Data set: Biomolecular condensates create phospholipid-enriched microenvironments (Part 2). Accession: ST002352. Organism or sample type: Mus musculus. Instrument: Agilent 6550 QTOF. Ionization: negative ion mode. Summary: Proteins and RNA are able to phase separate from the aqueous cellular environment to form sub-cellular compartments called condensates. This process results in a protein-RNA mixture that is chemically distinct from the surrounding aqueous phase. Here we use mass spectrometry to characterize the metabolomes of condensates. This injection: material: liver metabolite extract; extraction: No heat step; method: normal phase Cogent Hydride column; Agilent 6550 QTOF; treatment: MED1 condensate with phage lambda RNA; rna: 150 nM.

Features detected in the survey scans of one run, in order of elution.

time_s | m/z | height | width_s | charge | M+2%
531 | 194.990 | 2.4e4 | 79 | - | -
533 | 864.576 | 4.2e4 | 8 | - | -
533 | 145.540 | 2.1e4 | 22 | - | -
534 | 313.065 | 4.6e4 | 48 | - | -
535 | 289.279 | 3.6e4 | 10 | - | -
535 | 370.062 | 3.1e4 | 23 | - | -
537 | 840.575 | 4.0e4 | 8 | - | -
537 | 276.048 | 3.8e4 | 13 | - | -
538 | 382.100 | 3.1e4 | 4 | - | -
538 | 336.899 | 2.3e4 | 8 | - | -
539 | 204.062 | 2.0e4 | 5 | - | -
540 | 129.019 | 3.2e4 | 6 | - | -
540 | 173.005 | 2.8e4 | 7 | - | -
540 | 536.826 | 2.5e4 | 7 | - | -
542 | 537.834 | 2.1e4 | 4 | - | -
542 | 842.590 | 1.9e4 | 4 | - | -
543 | 844.606 | 1.8e4 | 4 | - | -
544 | 236.078 | 2.4e4 | 5 | - | -
544 | 480.130 | 2.3e4 | 7 | - | -
545 | 523.820 | 4.5e4 | 10 | 2 | -
545 | 378.098 | 2.7e4 | 7 | - | -
545 | 323.034 | 2.4e4 | 9 | - | -
545 | 244.058 | 1.9e4 | 11 | - | -
545 | 260.456 | 1.8e4 | 8 | - | -
547 | 509.312 | 2.1e4 | 4 | - | -
547 | 401.999 | 1.7e4 | 16 | - | -
547 | 309.000 | 1.4e4 | 39 | - | -
548 | 300.022 | 1.6e4 | 16 | - | -
549 | 128.035 | 4.0e4 | 7 | - | -
549 | 170.046 | 2.9e4 | 7 | - | -
549 | 144.067 | 2.6e4 | 6 | - | -
551 | 404.046 | 1.6e4 | 12 | - | -
551 | 441.004 | 1.0e4 | 23 | - | -
552 | 605.145 | 4.4e4 | 10 | 1 | -
552 | 613.140 | 3.0e4 | 10 | - | -
552 | 218.990 | 1.2e4 | 26 | - | -
552 | 385.000 | 1.1e4 | 5 | - | -
553 | 92.996 | 1.2e4 | 26 | - | -
553 | 285.003 | 1.2e4 | 25 | - | -
553 | 331.028 | 1.1e4 | 7 | - | -
553 | 423.008 | 9.6e3 | 5 | - | -
554 | 270.066 | 3.8e4 | 6 | - | -
554 | 161.045 | 1.9e4 | 6 | - | -
554 | 367.005 | 1.2e4 | 22 | - | -
554 | 202.998 | 1.2e4 | 32 | - | -
554 | 399.010 | 8.1e3 | 4 | - | -
555 | 88.040 | 2.7e4 | 12 | - | -
555 | 165.020 | 1.6e4 | 32 | - | -
555 | 408.997 | 1.1e4 | 31 | - | -
555 | 769.991 | 9.3e3 | 6 | - | -
556 | 428.042 | 2.7e4 | 5 | - | -
556 | 117.928 | 2.4e4 | 45 | - | -
556 | 408.052 | 1.8e4 | 6 | - | -
556 | 39.004 | 1.8e4 | 39 | - | -
556 | 326.993 | 1.6e4 | 41 | - | -
556 | 294.987 | 1.5e4 | 7 | - | -
556 | 227.041 | 1.3e4 | 31 | - | -
556 | 317.045 | 1.2e4 | 7 | - | -
556 | 142.995 | 1.0e4 | 18 | - | -
556 | 301.022 | 9.3e3 | 4 | - | -
556 | 99.009 | 9.1e3 | 20 | - | -
556 | 208.934 | 8.8e3 | 8 | - | -
557 | 290.036 | 4.2e4 | 7 | - | -
557 | 255.233 | 3.3e4 | 100 | - | -
557 | 202.073 | 3.1e4 | 6 | - | -
557 | 170.992 | 2.3e4 | 58 | - | -
557 | 212.060 | 1.7e4 | 7 | - | -
557 | 131.945 | 1.7e4 | 40 | - | -
557 | 158.939 | 1.4e4 | 30 | - | -
557 | 267.011 | 1.2e4 | 30 | - | -
557 | 550.129 | 1.2e4 | 4 | - | -
557 | 136.992 | 1.1e4 | 31 | - | -
557 | 114.934 | 9.7e3 | 18 | - | -
557 | 458.999 | 8.4e3 | 14 | - | -
558 | 94.995 | 3.4e4 | 99 | - | -
558 | 229.047 | 3.4e4 | 8 | - | -
558 | 668.192 | 2.5e4 | 6 | - | -
558 | 130.993 | 2.2e4 | 56 | - | -
558 | 348.904 | 1.4e4 | 8 | - | -
558 | 323.021 | 1.2e4 | 7 | - | -
558 | 101.934 | 1.1e4 | 13 | - | -
558 | 491.009 | 8.1e3 | 8 | - | -
559 | 371.869 | 1.2e4 | 15 | - | -
559 | 195.051 | 1.0e4 | 12 | - | -
559 | 204.994 | 9.0e3 | 11 | - | -
559 | 370.996 | 8.4e3 | 8 | - | -
560 | 185.057 | 1.1e4 | 6 | - | -
560 | 417.010 | 1.0e4 | 10 | - | -
560 | 374.991 | 9.9e3 | 5 | - | -
560 | 133.924 | 9.9e3 | 12 | - | -
560 | 307.001 | 9.8e3 | 21 | - | -
560 | 450.019 | 9.6e3 | 17 | - | -
560 | 503.007 | 9.2e3 | 12 | - | -
560 | 451.014 | 9.0e3 | 19 | - | -
560 | 491.003 | 8.9e3 | 13 | - | -
560 | 204.015 | 8.6e3 | 7 | - | -
561 | 168.991 | 2.6e4 | 90 | - | -
561 | 252.998 | 2.4e4 | 57 | - | -
561 | 276.995 | 1.8e4 | 42 | - | -
561 | 270.988 | 1.7e4 | 40 | - | -
